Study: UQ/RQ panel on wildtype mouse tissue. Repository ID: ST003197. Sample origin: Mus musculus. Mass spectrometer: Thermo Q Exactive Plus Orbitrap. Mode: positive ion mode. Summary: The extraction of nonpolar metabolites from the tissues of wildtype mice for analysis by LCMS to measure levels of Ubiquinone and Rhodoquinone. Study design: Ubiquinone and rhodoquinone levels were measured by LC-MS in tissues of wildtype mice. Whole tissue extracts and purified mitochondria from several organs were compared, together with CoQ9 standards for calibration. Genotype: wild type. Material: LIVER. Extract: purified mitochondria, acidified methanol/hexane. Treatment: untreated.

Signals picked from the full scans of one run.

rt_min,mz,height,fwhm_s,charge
9.98,929.773,2.5e4,12,-
9.98,853.423,1.7e4,2,-
9.98,883.537,1.9e4,1,-
9.98,883.419,1.7e4,1,-
9.98,885.561,1.9e4,3,-
9.99,860.550,3.3e4,5,-
9.99,936.339,2.4e4,1,-
9.99,902.575,1.8e4,5,-
9.99,708.502,1.7e4,2,-
9.99,811.623,3.0e4,2,-
9.99,740.796,1.9e4,3,-
9.99,915.451,1.8e4,12,-
9.99,885.437,1.7e4,1,-
9.99,891.463,2.6e4,15,-
10.00,760.468,2.8e4,2,-
10.00,883.523,2.8e4,2,-
10.00,928.434,2.5e4,3,-
10.00,779.483,2.1e4,5,-
10.00,754.539,1.5e4,5,-
10.01,740.248,1.8e4,3,-
10.01,927.414,2.6e4,3,-
10.01,889.430,2.9e4,10,-
10.01,879.400,2.2e4,1,-
10.01,831.445,1.7e4,1,-
10.01,647.342,1.6e4,4,-
10.01,736.493,3.5e4,4,-
10.01,783.580,2.6e4,9,-
10.02,894.460,3.3e4,3,1
10.02,778.542,2.5e4,3,-
10.02,753.529,2.3e4,2,-
10.02,904.475,2.7e4,2,-
10.02,980.438,1.5e4,2,-
10.02,870.452,5.2e4,5,1
10.02,892.462,4.9e4,5,-
10.02,842.439,2.8e4,2,1
10.02,737.497,1.6e4,4,-
10.02,887.421,5.2e4,7,1
10.02,954.419,5.1e4,3,1
10.02,893.466,4.9e4,4,-
10.02,970.478,4.1e4,2,-
10.02,909.548,3.7e4,5,1
10.02,760.471,3.7e4,3,-
10.02,920.463,3.2e4,3,-
10.02,924.389,2.7e4,1,-
10.02,842.447,2.6e4,5,1
10.02,928.420,2.3e4,1,-
10.02,761.487,2.2e4,3,-
10.03,902.476,5.5e4,2,-
10.03,934.428,4.8e4,2,1
10.03,829.557,2.9e4,2,-
10.03,926.407,2.2e4,3,-
10.03,857.520,2.0e4,1,-
10.03,815.540,3.6e4,4,-
10.03,905.504,2.7e4,3,1
10.03,938.444,2.5e4,3,1
10.03,952.420,1.6e4,2,-
10.03,879.504,2.0e4,1,-
10.03,957.418,1.6e4,2,-
10.03,960.438,2.2e4,2,1
10.03,811.610,2.1e4,2,-
10.03,921.462,1.9e4,2,-
10.04,907.533,4.3e4,5,1
10.04,912.436,3.4e4,5,-
10.04,971.479,2.9e4,1,-
10.04,914.450,2.7e4,8,-
10.04,927.432,2.3e4,3,-
10.04,858.521,1.7e4,2,-
10.04,883.540,4.3e4,3,-
10.04,794.570,2.9e4,3,-
10.04,832.582,2.3e4,4,-
10.04,663.339,1.6e4,3,-
10.04,644.493,1.6e4,3,-
10.04,619.306,2.4e4,2,-
10.05,896.470,1.5e4,7,-
10.05,861.542,1.6e4,2,-
10.06,878.584,2.7e4,2,-
10.06,960.423,1.6e4,2,-
10.06,850.476,4.8e4,3,1
10.06,919.479,1.5e4,5,-
10.06,800.458,3.7e4,3,1
10.06,900.555,2.4e4,23,-
10.06,900.747,2.1e4,28,-
10.06,867.437,2.0e4,1,-
10.07,830.512,2.7e4,2,-
10.07,740.302,1.7e4,2,-
10.07,889.438,2.0e4,4,-
10.07,904.593,3.3e4,4,-
10.07,875.501,1.5e4,1,-
10.07,897.481,3.7e4,6,1
10.07,841.443,3.0e4,14,-
10.07,901.561,1.5e4,3,-
10.08,902.414,1.9e4,4,-
10.08,815.537,1.7e4,4,-
10.08,876.407,2.7e4,8,-
10.08,794.435,2.4e4,2,-
10.08,903.570,2.2e4,2,-
10.08,692.518,2.1e4,2,-
10.08,879.393,2.2e4,3,-
10.09,878.404,2.5e4,7,-
10.09,796.577,2.2e4,9,-
10.09,860.416,2.0e4,4,-
10.09,794.570,3.3e4,32,-
10.09,764.979,2.1e4,9,-
10.09,826.476,2.2e4,3,-
10.10,845.454,2.0e4,3,-
10.10,665.467,1.5e4,1,-
10.10,836.549,3.1e4,3,-
10.10,838.440,2.5e4,5,-
10.10,805.491,1.8e4,7,-
10.10,887.431,1.7e4,5,-
10.10,835.532,2.6e4,5,-
10.11,844.451,3.5e4,8,-
10.11,885.572,3.5e4,5,-
10.12,857.402,3.9e4,7,-
10.12,796.437,2.3e4,2,-
10.12,892.464,1.9e4,2,-
10.12,798.439,1.8e4,3,-
10.12,833.423,1.6e4,5,-
10.12,860.535,5.5e4,9,-
10.12,862.431,2.4e4,2,-
10.12,903.577,2.2e4,4,-
10.13,765.751,3.6e4,2,-
10.13,880.424,3.6e4,10,-
10.13,771.995,1.6e4,8,-
10.13,760.601,3.6e4,5,-
10.13,882.540,2.7e4,3,-
10.14,753.529,2.6e4,17,-
10.14,858.423,2.4e4,12,-
10.14,794.420,2.5e4,2,-
10.14,831.421,2.3e4,3,1
10.14,862.420,2.6e4,3,-
10.14,860.421,2.1e4,1,-
10.14,783.995,1.9e4,6,-
10.15,838.435,2.7e4,4,-
10.15,765.148,1.6e4,2,-
10.16,831.436,1.8e4,4,-
10.16,836.556,3.7e4,8,-
10.16,872.714,2.7e4,17,-
10.17,857.427,3.1e4,2,-
10.17,839.445,1.8e4,18,-
10.17,740.875,1.7e4,4,-
10.17,875.499,1.5e4,5,-
10.17,825.474,2.5e4,2,-
10.18,830.404,4.2e4,4,-
10.19,886.433,2.4e4,6,-
10.19,765.235,4.0e4,7,-
10.19,796.591,2.9e4,7,-
10.19,835.451,2.0e4,1,-
10.20,629.547,2.8e4,39,-
10.20,832.583,2.3e4,5,-
10.20,816.551,2.2e4,8,-
10.20,833.430,1.7e4,4,-
10.20,886.564,1.7e4,5,-
10.20,729.530,1.6e4,17,-
10.20,852.573,2.6e4,3,-
10.20,845.462,1.8e4,7,-
10.20,955.791,1.7e4,23,-
10.20,830.404,3.7e4,3,-
10.20,790.234,2.6e4,8,-
10.21,794.425,3.2e4,9,-
10.21,857.401,3.1e4,2,-
10.21,758.569,3.0e4,70,-
10.21,837.549,1.6e4,2,-
10.21,814.538,3.6e4,15,-
10.21,852.551,1.9e4,3,-
10.21,796.445,2.7e4,24,-
10.21,873.723,1.6e4,4,-
10.22,764.979,1.6e4,1,-
10.22,834.494,2.4e4,2,-
10.22,860.552,5.6e4,34,-
10.22,862.438,2.0e4,3,-
10.22,844.455,2.9e4,16,-
10.23,771.585,3.6e4,12,1
10.23,883.534,2.1e4,2,-
10.23,723.511,1.5e4,11,-
10.23,881.523,5.3e4,26,-
10.23,728.528,3.1e4,35,-
10.23,880.443,2.3e4,2,-
10.23,874.494,2.1e4,16,-
10.23,765.149,1.6e4,1,-
10.24,857.426,2.5e4,3,-
10.25,882.535,2.9e4,5,-
10.25,830.427,2.5e4,2,1
10.25,861.542,2.1e4,15,-
10.25,862.437,2.3e4,2,-
10.25,835.529,2.1e4,2,-
10.26,796.592,3.4e4,3,-
10.26,832.429,1.8e4,3,-
10.26,883.522,1.8e4,2,-
10.26,853.562,1.7e4,4,-
10.26,826.483,1.9e4,5,-
10.27,903.589,4.3e4,2,-
10.27,835.446,2.0e4,3,-
10.27,857.429,2.1e4,2,-
10.27,805.493,1.6e4,4,-
10.27,878.570,3.1e4,14,-
10.27,834.481,2.4e4,4,-
10.27,861.563,2.2e4,2,-
10.28,740.798,5.4e4,41,-
10.28,830.403,3.0e4,4,-
